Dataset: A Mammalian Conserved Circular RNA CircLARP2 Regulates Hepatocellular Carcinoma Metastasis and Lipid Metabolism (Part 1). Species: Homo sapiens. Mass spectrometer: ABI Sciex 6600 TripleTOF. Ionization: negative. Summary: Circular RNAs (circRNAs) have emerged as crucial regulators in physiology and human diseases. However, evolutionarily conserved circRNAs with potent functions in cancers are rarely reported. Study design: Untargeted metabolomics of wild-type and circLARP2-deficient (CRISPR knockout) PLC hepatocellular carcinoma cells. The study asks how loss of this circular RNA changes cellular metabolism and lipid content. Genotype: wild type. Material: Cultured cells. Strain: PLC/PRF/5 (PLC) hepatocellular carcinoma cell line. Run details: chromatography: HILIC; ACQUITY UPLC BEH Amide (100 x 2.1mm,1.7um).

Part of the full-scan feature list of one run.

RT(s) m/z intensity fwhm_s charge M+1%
480 803.5113 3.5e5 9 1 76
480 1582.0798 2.0e5 5 1 90
480 871.4984 2.0e5 6 - -
480 1017.5006 1.7e5 15 1 73
480 1618.0868 1.6e5 7 - -
480 710.4783 1.6e5 6 - -
480 744.5572 1.2e5 11 - -
480 746.1838 1.1e5 5 - -
480 898.5171 1.0e5 6 - -
482 1446.1066 1.1e6 6 1 99
482 875.5109 8.2e5 8 1 48
482 735.5239 6.5e5 8 - -
482 1514.0952 5.6e5 6 1 92
482 792.5425 5.5e5 7 1 48
482 762.5432 3.6e5 7 1 39
482 1549.1007 3.0e5 5 1 71
482 694.5053 2.7e5 8 1 60
482 686.4795 1.8e5 8 - -
483 828.4812 3.0e5 11 - -
483 1011.4858 2.3e5 9 1 57
483 737.5229 2.0e5 10 1 59
483 526.4487 1.5e5 7 - -
483 891.4774 1.1e5 8 - -
483 339.2006 1.0e5 26 - -
484 1356.8041 8.2e5 7 1 77
484 1517.0551 5.8e5 6 1 77
484 1507.0552 1.8e5 5 1 94
484 985.5256 1.6e5 8 - -
485 1449.0675 1.1e6 6 1 104
485 1585.0463 2.0e5 9 1 93
486 704.4673 3.3e5 6 1 51
486 924.5789 2.3e5 8 - -
486 862.4953 1.7e5 10 - -
486 800.4806 1.7e5 6 - -
486 829.4839 1.6e5 9 - -
486 337.3123 1.2e5 7 - -
486 782.4992 1.1e5 10 - -
487 1452.0298 1.1e6 7 1 90
487 738.4850 6.3e5 6 1 46
487 946.4614 5.2e5 7 1 33
487 1520.0190 4.8e5 7 1 87
487 858.5963 4.7e5 5 1 61
487 952.4781 4.3e5 8 1 62
487 1014.4489 2.6e5 9 1 35
487 972.5905 2.1e5 5 - -
488 904.6031 1.1e6 7 1 50
488 878.4737 6.3e5 9 1 45
488 763.5628 3.4e5 7 1 50
488 765.5050 2.9e5 9 - -
488 746.5118 2.5e5 4 - -
488 760.5521 2.2e5 8 1 62
488 1511.0156 1.9e5 6 - -
488 1605.0205 1.6e5 5 - -
489 1537.0351 4.3e5 8 1 55
489 837.5482 1.8e5 7 1 81
489 852.5636 1.8e5 17 - -
489 922.4855 1.7e5 5 - -
489 764.5258 1.4e5 7 - -
489 808.4710 1.2e5 4 - -
490 1561.0354 6.7e5 7 1 106
490 1153.7254 3.8e5 7 - -
490 1629.0234 3.6e5 6 1 67
490 915.4797 2.0e5 5 1 72
490 895.5375 1.9e5 16 1 84
490 1558.0747 1.6e5 5 1 108
490 918.4815 1.0e5 6 - -
491 734.4792 1.1e6 7 1 48
491 901.5096 1.1e6 7 1 45
491 993.4965 7.6e5 6 1 60
491 866.5193 4.2e5 7 - -
491 820.5189 3.6e5 12 - -
491 1716.0495 3.5e5 5 - -
491 854.4977 3.1e5 13 - -
491 1055.4668 2.8e5 6 1 59
491 1061.4842 2.5e5 6 1 93
491 1692.0450 2.4e5 4 1 99
491 969.4962 2.3e5 8 - -
491 710.4784 1.8e5 5 - -
491 1502.0501 1.5e5 5 - -
491 839.5097 1.2e5 7 1 82
492 987.4792 6.8e5 6 1 47
492 738.5143 4.1e5 6 1 51
492 712.5393 4.1e5 5 - -
492 377.2737 9.5e4 20 - -
493 758.5437 5.4e5 7 1 49
493 1564.0520 2.4e5 9 - -
493 963.4793 2.1e5 6 - -
493 934.5064 1.4e5 5 - -
494 1479.0507 3.1e5 8 - -
494 720.5208 2.4e5 11 1 63
494 1368.8036 2.3e5 7 1 76
495 1587.0526 6.9e5 8 1 83
495 773.5220 5.6e5 15 - -
495 1742.0626 2.8e5 6 1 88
495 942.4978 2.2e5 17 1 54
495 1655.0395 2.1e5 6 1 100
495 657.5001 2.0e5 6 - -
495 712.4947 1.4e5 10 - -
495 1719.0675 1.3e5 11 - -
495 401.0788 1.2e5 56 - -
496 1505.0670 4.6e5 15 1 45
496 552.4649 2.5e5 6 - -
496 782.5579 2.4e5 8 1 59
496 693.4728 1.4e5 6 - -
496 1463.0228 1.3e5 9 - -
497 1478.0498 4.5e5 7 - -
497 1681.0566 3.7e5 9 1 98
497 778.5621 2.6e5 8 - -
497 774.1275 1.5e5 15 - -
497 770.5371 1.2e5 8 - -
498 874.5632 1.0e6 19 1 52
498 1019.5123 8.7e5 12 1 62
498 1768.0782 8.2e5 6 1 103
498 1013.4955 8.1e5 10 1 52
498 1054.6561 7.8e5 7 1 63
498 1790.0614 2.8e5 6 1 90
498 967.4965 2.0e5 7 - -
498 1008.6504 1.9e5 6 - -
498 1120.7214 1.4e5 4 - -
498 881.5260 1.3e5 11 - -
498 1750.0439 1.3e5 9 - -
498 1617.0283 1.3e5 6 1 104
499 231.9320 8.4e5 18 - -
499 884.0059 3.5e5 8 1 52
499 883.0412 3.0e5 7 1 77
499 810.5192 2.9e5 19 1 68
499 941.4941 2.6e5 12 - -
499 1645.0415 2.2e5 8 1 93
499 645.4519 2.2e5 16 - -
499 311.0202 2.0e5 12 - -
499 808.5499 1.1e5 15 - -
500 661.5308 5.6e5 7 1 33
500 1081.4812 3.2e5 10 1 66
500 765.5316 2.2e5 7 - -
501 828.4816 7.8e5 8 1 42
501 1087.4993 3.1e5 12 - -
501 1555.0796 1.7e5 14 - -
501 638.4780 1.4e5 8 - -
501 958.4351 1.1e5 7 - -
502 736.5170 1.1e6 8 1 44
502 670.5287 5.8e5 7 1 40
502 1490.0306 2.4e5 5 1 71
502 706.5053 2.3e5 8 1 50
502 1287.7467 2.2e5 6 1 86
502 896.4701 1.7e5 5 1 57
502 789.5385 1.6e5 8 - -
502 778.5425 1.3e5 12 - -
503 806.5377 3.5e5 7 1 45
503 1086.6834 3.0e5 5 1 62
503 893.5388 2.4e5 8 - -
503 1563.0536 1.8e5 6 - -
503 1241.7402 1.8e5 5 - -
503 804.4816 1.6e5 7 - -
503 774.9191 1.5e5 14 - -
503 1165.7245 1.4e5 4 - -
503 977.5393 9.9e4 8 - -
504 910.5068 8.6e5 10 1 58
504 1504.0633 5.1e5 15 - -
504 821.5359 4.1e5 18 - -
504 780.4820 3.2e5 20 - -
504 978.4945 2.8e5 9 1 69
504 764.4999 2.8e5 8 - -
504 766.5020 2.0e5 9 - -
504 1046.4807 1.4e5 4 - -
504 848.4710 1.2e5 16 - -
504 889.5177 1.2e5 6 - -
504 818.5575 1.2e5 5 - -
504 888.5114 1.0e5 9 - -
504 787.4776 9.4e4 4 - -
505 719.4894 1.0e6 10 1 35
505 904.4897 4.3e5 17 1 51
505 972.4766 3.2e5 10 1 50
505 790.5417 2.0e5 15 - -
505 378.9193 1.4e5 23 - -
505 1040.4638 1.3e5 7 - -
505 826.4909 1.3e5 14 - -
507 728.4515 2.0e5 6 - -
507 692.4536 1.3e5 11 - -
507 929.5349 1.2e5 7 - -
507 316.9486 1.2e5 14 - -
507 226.9661 1.1e5 28 - -
508 664.4219 4.1e5 7 1 36
508 694.4322 2.5e5 7 1 32
508 830.4952 2.2e5 14 1 47
508 913.5106 1.4e5 6 - -
508 995.5106 1.2e5 6 - -
508 634.4106 1.1e5 7 - -
508 827.5061 9.5e4 6 - -
509 904.5346 2.2e5 7 - -
509 680.4677 1.9e5 8 - -
509 1573.0822 1.2e5 7 - -
509 818.5174 1.1e5 7 - -
510 895.5370 5.8e5 6 1 64
510 1463.0885 4.1e5 8 1 112
510 786.5319 4.0e5 9 - -
510 867.5427 3.5e5 7 - -
510 1531.0744 3.1e5 11 1 69
510 733.1942 1.6e5 9 - -
510 674.4806 1.4e5 8 - -
510 1387.8008 1.1e5 5 1 90
